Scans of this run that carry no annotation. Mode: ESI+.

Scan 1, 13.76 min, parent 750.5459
732.6942 336
707.5134 999
644.5900 621
643.9485 449
589.7420 153
588.5919 427
586.7621 145
585.8654 165
441.2547 150
390.2527 665

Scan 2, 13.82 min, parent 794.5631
751.5356 163
653.4585 999
652.5540 75
651.4118 48
632.5847 42
625.4828 133
614.6385 64
510.1852 54
509.3628 68
184.0332 40

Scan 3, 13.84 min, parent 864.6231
847.6364 87
806.4913 517
804.4952 999
785.4153 141
702.9091 49
580.3278 259
526.0909 53

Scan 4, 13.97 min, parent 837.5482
794.4962 384
652.4761 300
553.2109 999
552.3116 777
509.3698 394
508.2922 313
488.2328 368
487.1960 424
374.2758 125
373.2612 93

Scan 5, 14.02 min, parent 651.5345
341.2886 999
213.0725 114
211.1543 126
209.0749 107
197.0869 109
185.0302 126
183.1433 136
181.0271 117
171.0826 112
168.9817 111

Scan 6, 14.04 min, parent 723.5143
680.6791 88
665.5455 48
664.4036 999
663.2728 51
625.8182 43
599.5455 44
397.0391 132
310.2754 503
309.1583 487
298.2223 98

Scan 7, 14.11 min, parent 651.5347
341.2578 999
211.1924 102
199.0771 132
197.0414 117
184.9965 117
183.0405 169
181.0271 108
171.1506 117
168.9949 137
159.0729 94

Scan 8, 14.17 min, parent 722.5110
705.4105 106
679.4601 407
663.2470 999
615.5941 148
607.3235 106
579.5035 120
412.4407 312
309.3360 698
255.3199 228
220.8182 52

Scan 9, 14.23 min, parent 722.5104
679.4489 415
663.4412 378
579.1818 48
548.2728 59
441.2727 78
435.7732 185
309.3583 999

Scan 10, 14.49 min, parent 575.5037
501.3721 350
339.2402 490
319.1817 999
313.2334 682
265.1854 655
263.1163 754
245.0911 313
237.2261 377
175.0704 235
149.1299 252

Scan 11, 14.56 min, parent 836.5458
793.5239 209
749.5101 124
738.5533 98
651.4636 183
552.3722 999
508.4370 310
487.3490 420
484.4435 68
443.3167 62
373.4020 87

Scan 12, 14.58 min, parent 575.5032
501.3822 362
339.2006 486
319.1923 999
313.1844 690
265.1487 563
263.1615 578
245.1230 283
239.1456 208
237.2055 483
149.0946 231

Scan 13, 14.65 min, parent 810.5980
723.1918 63
648.5921 54
630.4747 145
629.4787 101
603.5091 44
186.1078 55
185.0046 92
183.9809 999

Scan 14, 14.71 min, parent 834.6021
816.7642 61
775.7218 141
774.4133 63
747.3463 999
672.8300 85
654.9075 69
649.6303 78
627.5038 66
524.3086 55
309.3786 99

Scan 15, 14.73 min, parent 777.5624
759.4960 626
734.5435 225
590.8722 84
551.4087 56
479.5455 44
393.2278 654
392.2974 999
385.3428 216

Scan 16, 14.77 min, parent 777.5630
759.6268 218
759.0438 139
734.5030 122
679.4514 133
393.4861 470
392.9611 329
392.2329 999
386.3010 269
385.3703 209

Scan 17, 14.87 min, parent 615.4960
598.3289 187
597.3433 347
361.2068 293
359.1969 999
339.3352 124
337.2840 149
335.1725 190
333.2838 166
313.0984 242
303.2498 263

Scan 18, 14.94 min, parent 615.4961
598.2847 141
597.3171 367
361.2816 286
359.1873 999
339.3555 144
337.3265 141
335.2480 170
333.2171 182
313.2373 217
303.0869 395

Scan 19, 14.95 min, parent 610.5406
593.4118 422
592.5419 221
591.6625 97
575.4332 999
354.9336 654
339.1836 352
337.3174 536
313.1893 910
311.1561 258
283.3085 154

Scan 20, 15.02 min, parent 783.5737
724.3820 200
723.2810 45
628.5137 173
621.5936 63
603.5054 119
602.5569 104
184.9967 186
183.9760 999

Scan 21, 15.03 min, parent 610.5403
593.4382 420
592.5602 252
591.6889 131
575.4279 999
355.0800 389
339.2971 288
337.2159 586
313.2988 912
311.2371 300
263.3017 49

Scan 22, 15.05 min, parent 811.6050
769.4909 46
648.6746 46
631.7896 120
630.6231 138
528.3860 58
527.8658 43
185.0836 175
183.9591 999

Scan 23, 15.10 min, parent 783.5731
724.4569 419
621.6263 96
605.5694 63
603.5328 225
602.6976 46
185.0729 106
183.9802 999

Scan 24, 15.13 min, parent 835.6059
776.3103 270
775.4841 158
748.5300 999
747.5723 80
672.7576 103
650.6796 92
550.6160 63
524.4160 115
309.1534 110
207.9690 90

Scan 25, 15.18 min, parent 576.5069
340.2790 320
339.2401 332
320.2283 549
319.2205 999
314.2200 318
313.2142 555
265.1717 536
264.1894 594
263.1050 609
237.1177 522

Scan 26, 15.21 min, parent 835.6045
797.7314 49
776.5215 103
775.4314 294
748.5906 999
747.5067 311
694.6249 60
550.4435 203
525.4116 77
484.4905 55
281.2941 84

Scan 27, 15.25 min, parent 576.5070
340.2656 271
339.2524 414
320.2009 505
319.1974 999
313.1891 528
265.1705 529
264.1701 523
263.1612 679
237.1269 454
148.9903 306

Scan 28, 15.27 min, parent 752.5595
709.4507 999
708.4143 114
706.7273 44
629.3143 107
523.9490 93
441.3093 94
414.1841 123
413.2727 49
411.8182 45
392.3695 428

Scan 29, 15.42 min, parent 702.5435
684.4810 111
392.2352 41
390.2460 380
364.2360 999
339.2202 215
313.2290 42
266.2454 65

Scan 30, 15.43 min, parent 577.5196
321.2177 171
320.1759 205
319.2080 141
313.2094 331
265.1660 999
264.1765 227
247.1486 331
239.0435 279
149.0332 132
135.0108 147

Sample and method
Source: Mus musculus
MS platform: LTQ-FT Thermo Scientific
Preparation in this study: Lipid droplets isolated from mouse liver, lipids extracted, diluted 1:50 for TG and 1:3 for phospholipids; reverse-phase C18 UHPLC (Hypersil GOLD) with positive ESI on LTQ-FT Ultra.
Method: TG positive mode LC-MS, LTQ ion trap
Treatment: fed high-fat diet
Genotype: wild type
Material: hepatocyte lipid droplets
Title: MetaboLights MTBLS26 - GNPS Lipidomic analysis of lipid droplets from murine hepatocytes reveals distinct signatures for nutritional stress.
Accession: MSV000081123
